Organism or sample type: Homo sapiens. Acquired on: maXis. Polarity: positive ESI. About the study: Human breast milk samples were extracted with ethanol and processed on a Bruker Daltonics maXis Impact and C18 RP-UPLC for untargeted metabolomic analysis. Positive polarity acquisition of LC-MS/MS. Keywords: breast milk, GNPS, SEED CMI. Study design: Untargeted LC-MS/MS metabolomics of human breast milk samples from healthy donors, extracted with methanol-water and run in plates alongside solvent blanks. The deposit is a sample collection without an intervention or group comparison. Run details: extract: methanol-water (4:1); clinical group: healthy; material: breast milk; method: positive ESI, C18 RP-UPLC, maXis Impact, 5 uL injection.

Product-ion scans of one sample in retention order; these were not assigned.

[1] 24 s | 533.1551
97.029 3
127.039 2
145.047 2
161.030 4
182.033 23
189.005 2
191.039 29
200.044 26
209.049 5
227.048 3
233.046 3
237.031 2
242.052 4
251.066 3
254.054 4
261.029 12
263.060 25
272.066 45
273.031 3
273.065 4
279.042 9
281.071 23
283.066 3
321.049 10
322.052 3
323.077 4
332.087 4
344.086 11
353.092 44
354.098 2
362.096 100
363.056 3
363.099 9
364.064 2
364.092 3
381.068 3

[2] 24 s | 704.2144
145.049 4
163.060 10
272.066 3
325.112 5
353.091 4
362.097 28
363.099 3
365.106 100
366.109 6

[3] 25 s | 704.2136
145.049 5
163.060 13
272.065 2
325.113 4
353.091 5
362.096 29
363.101 3
365.105 100
366.108 6

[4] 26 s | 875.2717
353.092 4
362.097 100
363.098 8
364.096 3
533.155 11
533.656 6

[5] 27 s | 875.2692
353.091 5
362.097 100
363.100 9
364.092 3
533.154 11
533.655 7

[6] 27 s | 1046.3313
163.059 4
325.115 5
343.124 2
353.090 2
362.097 100
363.098 6
364.096 3
365.105 16
533.155 45
533.657 19
534.156 5
534.665 2

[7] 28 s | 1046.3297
163.060 6
325.114 6
343.125 5
353.090 2
362.097 100
363.100 5
364.098 3
365.106 15
533.156 37
533.656 18
534.158 4
534.660 3

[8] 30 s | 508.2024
103.053 3
120.081 100
121.084 10
131.049 6
145.048 4
149.060 4
163.061 3
166.086 66
166.122 2
167.089 8
365.107 12

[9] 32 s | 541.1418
85.036 6
97.029 12
109.031 8
127.041 14
145.048 26
186.971 6
192.981 5
210.968 15
216.979 14
219.003 6
232.113 6
233.980 8
235.004 16
247.002 6
253.002 9
258.997 5
261.023 9
271.045 14
276.998 100
277.999 19
289.005 6
292.071 6
295.008 14
295.036 6
300.997 8
319.016 18
337.026 16
349.022 8
352.065 10
361.015 7
362.099 7
379.034 61
381.038 7
387.040 6
397.039 42
398.045 6

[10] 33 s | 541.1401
97.030 8
127.041 7
145.049 11
156.957 6
163.058 12
169.014 8
170.998 6
186.968 9
198.970 9
200.020 9
204.981 7
210.962 6
216.979 13
228.979 9
234.987 8
253.010 11
271.043 9
271.094 6
277.001 100
278.005 9
280.047 6
289.001 11
295.015 31
297.017 6
309.017 6
317.016 6
319.005 8
320.016 9
337.025 16
352.077 9
361.074 14
365.116 6
370.084 5
379.033 41
397.044 60
398.052 12

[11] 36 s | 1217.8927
163.058 3
325.112 6
343.122 8
360.149 4
362.097 92
363.100 8
365.106 17
533.154 100
533.658 42
534.157 18
534.663 2
704.215 10
704.714 6
876.288 4
877.299 3

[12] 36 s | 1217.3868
163.061 5
325.114 5
343.124 8
360.149 7
362.098 100
363.101 14
364.090 2
365.110 13
366.144 4
381.080 3
387.089 2
512.192 3
533.153 95
533.653 29
534.157 13
535.147 4
704.206 8
705.218 6
705.714 2
876.296 5

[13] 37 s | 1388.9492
145.049 3
163.062 5
325.113 22
325.209 2
326.122 3
343.122 23
344.137 5
355.084 2
360.150 16
361.149 3
362.096 72
363.107 4
365.106 72
366.109 14
381.071 5
466.095 2
505.181 4
533.156 100
533.657 48
534.157 20
534.664 6
667.242 2
685.273 4
702.267 3
704.223 19
704.717 17
705.212 7
705.723 4
707.226 16
708.218 7
710.211 2

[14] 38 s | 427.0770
98.976 11
104.049 5
116.985 7
135.043 6
138.054 6
143.002 7
153.007 8
158.994 6
165.022 5
168.004 6
170.998 6
171.034 5
173.001 7
177.003 8
178.980 6
179.020 6
185.012 15
185.103 4
189.007 29
194.999 10
197.027 5
201.006 8
203.022 8
213.006 9
219.018 9
231.017 7
237.028 15
240.140 6
261.028 82
279.039 100
280.041 9
281.032 6
297.049 6
321.053 11
365.104 5
388.060 5

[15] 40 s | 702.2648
127.038 4
145.050 11
163.060 42
191.039 2
263.057 3
272.065 8
281.070 8
321.048 2
325.112 13
343.124 4
344.088 2
353.090 17
362.097 100
363.098 6
365.105 16

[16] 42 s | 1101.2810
321.056 5
365.113 9
417.046 26
418.087 5
419.060 6
435.060 21
436.062 7
437.056 8
440.036 5
441.129 5
475.009 5
477.088 5
483.102 54
509.096 5
513.132 6
514.578 5
528.127 5
543.136 6
553.091 6
597.122 7
603.145 100
604.156 19
605.142 11
663.167 18
723.195 32
724.207 7
725.171 7
759.163 65
759.352 5
760.154 13
761.165 26
946.384 5

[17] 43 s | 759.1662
126.054 7
261.031 22
262.027 7
265.058 6
273.027 7
279.038 35
281.042 6
297.055 4
321.050 84
322.059 12
337.018 5
347.101 6
367.955 6
373.048 6
381.072 7
393.069 9
417.046 40
417.127 5
418.048 8
419.046 15
420.052 4
435.062 38
436.057 7
437.053 28
443.083 5
479.043 6
483.105 100
484.108 23
485.107 9
512.103 6
522.053 5
531.594 5
543.127 6
603.140 51
603.222 6
604.147 18

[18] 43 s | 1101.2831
163.058 4
281.052 4
321.048 9
353.039 4
362.098 5
364.097 5
365.111 4
376.030 5
378.013 4
408.075 4
417.045 23
418.042 6
419.045 15
435.056 28
437.059 9
483.104 28
484.103 14
495.061 4
506.091 6
533.152 5
533.651 4
543.135 10
547.104 4
581.077 4
603.139 100
604.143 17
605.141 13
663.166 4
713.092 5
723.174 15
723.237 4
724.195 11
725.195 5
759.170 36
760.157 14
761.170 11

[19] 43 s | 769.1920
145.050 5
171.000 5
247.059 5
261.031 22
279.038 33
288.003 7
291.042 5
307.037 7
314.061 6
321.049 45
322.059 6
333.034 5
340.076 5
345.109 5
362.099 10
365.099 9
366.114 8
367.058 8
367.115 4
369.086 5
381.070 9
385.038 5
389.043 7
393.079 9
417.050 5
425.067 5
427.071 50
428.073 11
429.087 9
483.104 100
484.097 14
599.614 6
603.149 22
604.132 8
622.033 9
687.257 5

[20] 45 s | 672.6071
97.026 5
127.039 5
128.080 7
140.023 9
163.071 5
182.034 6
191.036 12
200.042 13
201.001 11
203.051 6
219.038 5
227.047 6
263.062 21
264.062 7
272.066 19
272.224 8
277.006 5
279.037 8
281.071 16
315.035 5
321.050 15
332.083 7
333.054 6
335.068 6
344.091 6
348.005 5
353.092 33
362.095 100
362.874 8
363.093 8
365.110 12
381.981 5
447.703 5
481.075 5
499.060 5
513.225 6

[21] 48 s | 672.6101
165.068 6
191.045 11
193.047 5
200.044 12
209.060 5
231.012 4
233.046 8
242.058 7
261.025 10
269.012 4
272.069 25
278.015 4
279.038 16
281.069 12
294.969 4
302.077 14
320.976 7
321.058 6
331.044 7
333.056 5
344.089 7
353.094 33
354.091 8
356.924 6
362.099 100
363.100 21
365.099 15
366.102 4
377.915 5
381.026 5
394.078 7
414.993 5
483.086 8
622.026 13
623.035 5

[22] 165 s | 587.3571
104.051 13
105.069 8
129.105 15
130.086 8
147.111 10
169.131 24
181.095 12
185.163 8
186.166 6
197.126 27
201.102 15
202.109 6
213.173 10
225.162 7
229.100 22
230.103 7
260.198 76
261.200 12
280.166 12
308.913 7
310.171 11
310.218 21
311.216 8
328.171 100
329.174 25
359.273 8
368.233 7
380.929 7
413.266 9
414.257 6
441.253 20
456.321 51
457.321 8
569.353 11
570.361 6
587.354 84

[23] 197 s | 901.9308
87.066 7
126.055 6
140.074 6
143.120 6
147.108 11
169.134 7
187.145 100
188.146 18
201.121 11
215.139 38
216.144 9
217.080 17
223.067 6
231.095 10
266.152 8
284.161 11
310.167 12
310.191 8
311.181 7
312.155 13
313.163 7
344.184 27
395.189 8
413.205 22
431.206 17
508.266 6
526.290 17
527.290 10
540.268 11
541.263 8
607.223 6
612.824 7
740.398 7
795.369 12
873.086 6
901.927 26

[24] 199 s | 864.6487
102.054 44
112.088 56
136.074 88
157.104 72
158.095 35
175.077 35
175.118 95
183.149 62
211.144 100
217.077 41
239.154 38
296.128 74
340.184 41
369.697 32
418.236 31
420.206 42
431.293 39
437.232 47
437.267 38
451.221 35
477.225 38
517.759 32
534.763 33
543.267 46
607.782 39
608.294 49
642.312 48
694.301 79
694.791 34
759.343 84
759.845 95
787.408 45
790.942 32
814.860 43
846.506 32
860.619 44

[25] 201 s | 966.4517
203.104 26
213.087 44
217.083 12
231.096 51
243.136 14
308.158 19
310.176 38
311.178 10
312.156 37
326.171 84
327.176 15
330.167 22
344.180 39
427.224 10
439.222 24
455.213 19
473.223 35
508.285 10
524.245 13
525.229 12
540.266 52
541.266 16
542.249 32
543.245 16
560.258 23
637.320 21
655.327 28
656.332 14
673.338 22
740.370 24
760.379 21
869.414 12
948.948 13
957.444 11
957.941 10
966.449 100

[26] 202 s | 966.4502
147.113 15
187.146 16
199.073 18
203.100 18
213.086 72
215.143 24
231.097 71
243.136 28
298.179 19
308.161 33
310.175 57
312.160 18
326.173 100
327.178 17
330.166 34
344.181 26
413.202 19
421.205 14
439.217 20
455.215 28
473.220 31
502.180 14
524.236 28
540.269 63
541.272 33
542.246 48
543.250 21
560.255 44
637.320 18
638.318 13
655.329 29
740.369 21
742.367 14
869.429 14
957.438 13
966.452 88

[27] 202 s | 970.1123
133.063 25
185.088 33
199.071 22
203.103 27
211.146 21
213.086 49
231.096 54
303.113 21
308.164 29
310.176 46
326.170 89
327.175 21
330.165 44
344.178 20
413.199 29
439.220 21
455.214 19
473.223 46
482.235 35
512.282 21
524.244 21
540.267 50
541.267 26
542.258 37
560.254 21
613.293 19
637.308 25
655.328 18
669.836 22
670.334 24
673.338 21
786.336 20
966.448 37
966.951 100
967.449 55
967.950 40

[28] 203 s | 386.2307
86.099 4
114.101 4
130.099 6
132.103 6
140.087 4
152.079 4
153.116 5
154.104 5
169.118 5
172.105 15
173.108 4
184.883 4
185.124 8
187.127 6
197.103 100
198.105 16
198.139 4
200.116 4
211.159 6
214.129 83
215.134 7
217.995 6
227.894 5
233.147 4
235.114 4
253.169 10
258.958 4
268.172 7
279.153 5
285.204 50
311.187 11
312.214 24
313.198 39
352.254 4
356.239 29
382.270 5

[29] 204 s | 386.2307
104.050 7
104.994 5
109.074 5
129.113 4
138.065 6
139.122 5
149.017 5
155.079 7
169.132 15
172.114 6
172.139 4
180.077 6
182.949 4
184.111 5
189.974 4
194.102 5
194.133 7
196.116 8
197.101 78
198.113 5
214.130 100
215.132 6
225.986 5
233.149 4
268.174 8
280.174 5
285.201 46
285.250 5
296.173 11
303.194 6
311.178 5
311.956 5
312.212 9
313.197 16
352.240 5
356.238 17

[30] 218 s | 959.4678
183.149 21
184.152 4
189.123 9
211.144 30
212.150 3
286.177 100
287.179 16
385.246 9
401.239 2
514.279 2
729.360 3
787.863 3
788.107 3
825.621 3
858.411 6
858.663 3
858.901 6
859.154 4

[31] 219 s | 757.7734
115.121 10
159.112 20
175.119 13
183.152 10
187.108 10
198.126 18
199.128 10
226.119 100
226.150 23
227.120 13
243.146 11
286.153 12
330.680 12
354.172 12
383.208 23
425.250 15
429.771 10
438.303 9
453.243 18
485.807 9
494.318 10
550.328 20
552.303 16
560.109 10
606.327 32
606.836 17
607.328 10
613.868 17
643.307 10
648.449 23
660.344 74
661.347 62
663.412 13
712.921 14
713.437 20
713.925 9

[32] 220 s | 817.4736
175.118 14
183.148 64
184.152 16
185.165 30
198.122 16
211.144 58
213.160 68
226.118 52
310.212 63
311.217 9
327.206 8
354.179 31
355.183 13
383.204 12
384.211 9
400.231 33
423.299 21
425.253 15
453.243 57
454.252 15
552.315 22
597.816 20
606.332 100
606.833 54
607.329 47
660.350 97
661.350 32
662.349 11
663.378 8
711.394 59
711.897 87
712.399 14
712.905 11
759.415 52
760.423 15
817.476 28

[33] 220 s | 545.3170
86.100 8
175.122 17
183.150 23
185.163 43
198.124 35
211.144 16
213.165 18
225.132 8
226.118 100
227.116 12
227.148 11
228.123 11
233.129 22
239.121 11
240.097 8
243.147 36
257.127 10
259.131 8
261.123 12
286.153 20
310.209 13
323.169 20
354.179 65
355.180 12
355.216 8
366.187 10
383.204 37
384.202 16
395.315 9
400.230 53
401.232 15
406.212 8
436.223 10
436.251 12
453.246 20
453.291 8

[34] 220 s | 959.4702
130.067 4
136.083 5
140.148 4
183.149 33
183.175 5
185.165 4
189.125 11
211.144 29
218.092 5
286.139 4
286.176 100
287.182 16
288.919 4
310.212 4
370.187 6
435.202 6
590.953 4
603.851 5
654.201 4
666.624 4
678.969 6
679.342 6
723.592 4
729.368 5
816.623 5
826.709 4
858.386 8
858.662 5
858.901 16
887.916 4
927.387 4
927.541 5
938.464 5

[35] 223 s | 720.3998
115.085 22
129.102 29
169.134 19
198.122 36
199.110 31
208.109 24
209.089 22
226.118 100
226.156 27
227.102 89
248.160 24
261.089 20
268.164 16
340.188 34
351.201 55
378.215 25
379.200 62
396.224 13
411.219 21
450.279 17
477.281 27
478.267 59
479.270 14
480.317 13
487.188 13
495.288 40
590.363 39
591.350 20
600.268 27
608.375 91
609.379 27
617.673 12
692.037 25
692.365 15
692.698 24
693.031 15

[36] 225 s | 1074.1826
125.072 3
129.071 3
183.148 14
189.084 5
189.128 3
211.146 11
284.160 5
286.177 100
287.179 21
288.189 3
372.186 3
385.244 17
386.241 3
500.315 3
568.138 3
744.988 3
807.365 3
812.726 4
844.282 4
846.061 5
846.711 3
874.434 3
880.479 4
887.394 3
902.073 6
939.753 5
940.094 5
940.439 4
964.522 3
979.127 7
979.458 9
979.819 3
982.809 3
988.473 3
989.404 3
1011.480 3

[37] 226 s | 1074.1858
133.057 7
138.049 8
183.152 16
211.143 11
212.151 11
284.145 8
286.178 100
287.179 24
295.295 5
355.200 6
416.151 7
562.431 5
612.969 6
644.022 7
660.385 5
739.308 5
759.037 5
771.405 6
774.969 7
822.322 5
845.707 11
856.622 5
899.820 5
902.419 6
908.108 6
940.433 9
940.777 5
941.419 6
946.090 9
974.516 5
979.128 10
991.322 7
1016.693 5
1032.623 5
1037.662 8
1068.186 6

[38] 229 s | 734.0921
169.133 24
183.150 38
185.165 74
197.126 30
200.103 75
201.087 70
202.089 16
211.145 26
213.159 68
218.112 60
226.118 92
227.129 16
233.126 19
243.146 17
310.211 24
325.186 34
326.187 13
354.176 100
355.182 31
365.199 16
381.728 16
382.223 12
397.211 16
414.235 31
425.248 17
436.220 19
438.276 12
453.246 82
454.244 13
483.278 14
552.313 56
564.313 52
663.381 27
664.397 29
665.390 12
682.384 15

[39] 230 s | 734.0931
136.079 12
169.135 32
183.148 43
185.165 54
200.103 71
201.085 33
211.144 17
213.161 47
218.114 43
226.120 76
227.144 13
233.128 31
243.147 16
261.129 17
310.213 31
325.192 22
326.183 12
354.178 100
355.181 15
388.730 12
414.236 48
425.251 17
426.254 13
436.226 15
453.246 91
454.249 18
455.258 12
524.331 29
535.289 16
552.316 49
553.314 14
564.312 48
632.849 13
663.382 45
682.381 27
682.882 17

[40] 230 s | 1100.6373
183.147 36
204.092 13
211.147 17
213.161 21
218.112 41
226.121 34
310.209 59
311.216 15
317.187 15
325.191 33
354.179 24
395.305 11
414.235 94
415.232 36
423.300 43
437.248 10
453.244 22
513.302 11
524.331 10
552.312 29
552.345 25
553.323 12
762.463 23
763.448 16
875.535 12
876.544 9
888.984 47
889.491 52
889.992 10
890.485 10
974.590 12
994.052 25
994.562 38
995.071 30
996.058 12
1100.640 100
